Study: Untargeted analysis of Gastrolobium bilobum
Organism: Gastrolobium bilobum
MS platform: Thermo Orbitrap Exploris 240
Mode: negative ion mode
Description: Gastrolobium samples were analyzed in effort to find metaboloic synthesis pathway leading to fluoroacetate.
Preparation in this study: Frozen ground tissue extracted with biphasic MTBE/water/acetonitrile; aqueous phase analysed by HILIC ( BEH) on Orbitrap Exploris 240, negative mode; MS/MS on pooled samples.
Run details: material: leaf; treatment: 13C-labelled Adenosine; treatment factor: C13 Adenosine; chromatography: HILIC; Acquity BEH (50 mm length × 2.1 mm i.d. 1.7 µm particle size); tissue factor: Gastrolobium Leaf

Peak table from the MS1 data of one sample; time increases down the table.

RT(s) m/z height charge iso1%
133 352.0263 5.5e4 - -
133 388.8758 5.0e4 - -
133 221.0666 4.9e4 - -
133 317.0548 3.2e5 - -
133 243.0180 1.3e5 - -
133 173.9262 9.7e4 - -
133 190.8426 5.0e4 - -
134 379.1014 9.4e4 - -
134 182.9992 8.3e4 - -
134 128.9596 6.5e4 - -
134 535.1879 1.6e5 - -
134 191.0671 1.3e5 - -
134 250.0180 7.6e4 - -
134 343.1246 6.6e4 - -
134 457.1174 5.0e4 - -
134 389.1302 1.4e5 - -
134 406.1205 1.2e5 - -
134 144.9235 5.4e4 - -
134 328.9038 5.1e4 - -
134 68.9959 1.1e5 - -
134 290.9811 1.0e5 - -
134 367.9064 9.1e4 - -
134 379.0856 7.0e4 - -
134 394.8909 6.3e4 - -
134 358.9681 5.0e4 - -
134 327.0310 2.3e5 - -
134 326.9034 8.4e4 - -
134 180.9731 7.8e4 - -
134 289.0402 5.2e4 - -
134 288.9546 1.9e5 - -
134 197.9632 1.6e5 - -
134 248.9604 1.0e5 - -
134 227.0550 9.7e4 - -
134 352.0496 7.2e4 - -
135 335.0596 4.0e5 1 13
135 120.0316 1.9e5 - -
135 113.9889 1.1e5 - -
135 98.9068 6.9e4 - -
135 459.1357 1.9e5 - -
135 403.0469 1.0e5 - -
135 481.1176 6.5e4 - -
135 341.1091 4.9e4 - -
135 80.0016 4.7e4 - -
135 366.9971 1.1e5 - -
135 387.0313 7.7e4 - -
135 391.8716 7.2e4 - -
135 434.9849 5.3e4 - -
135 395.0185 5.2e4 - -
135 93.0079 5.2e5 - -
135 387.1146 1.8e5 - -
135 404.1046 1.4e5 - -
135 377.0857 7.5e4 - -
135 455.1015 6.0e4 - -
135 316.9480 5.2e4 - -
135 469.1175 5.5e4 - -
135 247.9604 5.3e4 - -
135 187.1201 1.5e5 - -
135 401.1301 1.2e5 - -
135 258.9158 1.2e5 - -
135 240.8708 5.9e4 - -
135 210.9835 5.4e4 - -
135 278.0382 5.2e4 - -
136 418.1204 1.1e5 - -
136 547.1880 1.1e5 - -
136 164.0717 9.0e4 - -
136 129.9758 6.3e4 - -
136 193.0353 5.6e4 - -
136 180.8998 4.8e4 - -
136 146.9660 3.2e5 - -
136 112.0152 4.5e4 - -
136 68.9959 1.2e5 - -
136 96.9695 4.3e5 - -
136 82.9719 5.4e4 - -
136 357.1038 1.3e5 - -
136 311.0151 1.1e5 - -
136 202.0725 5.4e4 - -
137 390.8704 4.3e5 1 33
137 251.9891 1.2e5 - -
137 324.0935 9.9e4 - -
137 143.9520 8.6e4 - -
137 305.8851 8.0e4 - -
137 371.1192 7.6e4 - -
137 155.8742 6.3e4 - -
137 224.8036 6.0e4 - -
137 111.0087 5.8e4 - -
137 555.0332 5.1e4 - -
137 233.9298 5.5e5 - -
137 185.9473 1.3e5 - -
137 196.9761 1.3e5 - -
137 173.0091 1.0e5 - -
137 186.9342 1.0e5 - -
137 175.9419 9.3e4 - -
137 349.9659 7.6e4 - -
137 325.0775 7.5e4 - -
137 329.9899 6.5e4 - -
137 314.9054 3.4e5 - -
137 159.9653 1.7e5 - -
137 263.0174 1.5e5 - -
137 336.8875 1.4e5 - -
137 360.0339 1.0e5 - -
137 203.9367 9.9e4 - -
137 189.9403 8.5e4 - -
137 230.9912 7.3e4 - -
137 161.0455 4.9e4 - -
137 176.9359 4.6e5 - -
137 237.8976 3.8e5 - -
137 210.9625 3.7e5 - -
137 230.0069 2.6e5 - -
137 412.8826 2.5e5 - -
137 260.9593 1.9e5 - -
137 209.0303 1.2e5 - -
137 175.0612 1.1e5 - -
137 170.9770 7.8e4 - -
137 335.0384 7.3e4 - -
137 466.8016 7.0e4 - -
137 335.8748 6.8e4 - -
137 532.8410 6.8e4 - -
137 390.9004 6.7e4 - -
137 285.9789 5.0e4 - -
137 102.9488 4.8e4 - -
137 207.0147 1.3e5 - -
137 481.0965 9.4e4 - -
137 444.8193 8.6e4 - -
137 227.0592 8.5e4 - -
137 277.0329 6.5e4 - -
137 230.9406 6.5e4 - -
137 126.9050 5.8e4 - -
137 142.9445 5.7e4 - -
137 230.7663 5.2e4 - -
137 272.9581 4.6e4 - -
137 408.9919 4.5e4 - -
137 216.9285 2.6e5 - -
137 135.0299 1.2e5 - -
137 198.9177 5.4e4 - -
137 78.9591 5.3e4 - -
138 362.8754 4.3e5 1 35
138 136.8631 4.2e5 - -
138 196.8945 1.8e5 - -
138 434.8645 1.2e5 - -
138 267.9529 1.1e5 - -
138 284.9158 9.6e4 - -
138 408.8807 7.1e4 - -
138 388.8757 5.4e4 - -
138 234.7615 4.9e4 - -
138 249.9423 1.6e5 - -
138 142.9751 1.2e5 - -
138 157.9314 1.1e5 - -
138 129.0193 9.9e4 - -
138 200.9863 9.5e4 - -
138 294.8713 9.4e4 - -
138 157.8719 4.8e4 - -
138 355.0459 2.5e5 - -
138 188.9415 2.2e5 - -
138 264.8819 8.0e4 - -
138 346.8427 6.7e4 - -
138 218.9653 1.3e5 - -
138 138.8602 7.9e4 - -
138 227.0327 7.5e4 - -
138 248.9217 1.9e5 - -
138 66.0098 9.4e4 - -
138 316.8532 7.7e4 - -
138 159.8869 7.2e4 - -
138 383.1359 4.9e4 - -
138 182.9992 7.8e4 - -
138 254.0431 4.7e4 - -
138 164.9570 1.8e5 - -
138 198.8948 6.5e4 - -
139 182.9775 9.6e4 - -
139 255.9874 8.8e4 - -
139 252.0390 6.1e4 - -
139 266.8821 5.0e4 - -
139 274.0212 5.8e4 - -
139 360.8807 5.0e4 - -
139 228.0642 5.6e4 - -
139 191.0398 5.1e4 - -
139 168.9894 4.8e4 - -
140 146.9660 1.3e5 - -
140 346.1256 8.1e4 - -
140 222.0497 7.8e4 - -
140 253.9872 4.6e4 - -
140 276.0337 3.6e5 - -
140 191.0658 1.2e5 - -
140 182.9776 9.4e4 - -
140 203.0197 1.4e5 - -
140 75.0087 1.8e5 - -
140 191.0675 1.3e5 - -
140 251.9607 1.0e5 - -
140 253.9583 9.9e4 - -
140 193.0354 5.6e4 - -
140 187.8889 5.0e4 - -
140 271.0813 1.6e5 - -
140 293.0633 7.8e4 - -
140 105.0193 5.2e4 - -
140 209.0667 5.2e5 - -
140 241.0919 3.8e5 1 10
140 149.0455 2.4e5 - -
140 170.0572 1.5e5 - -
140 365.1679 1.0e5 - -
140 163.0612 1.0e5 - -
140 369.1979 8.6e4 - -
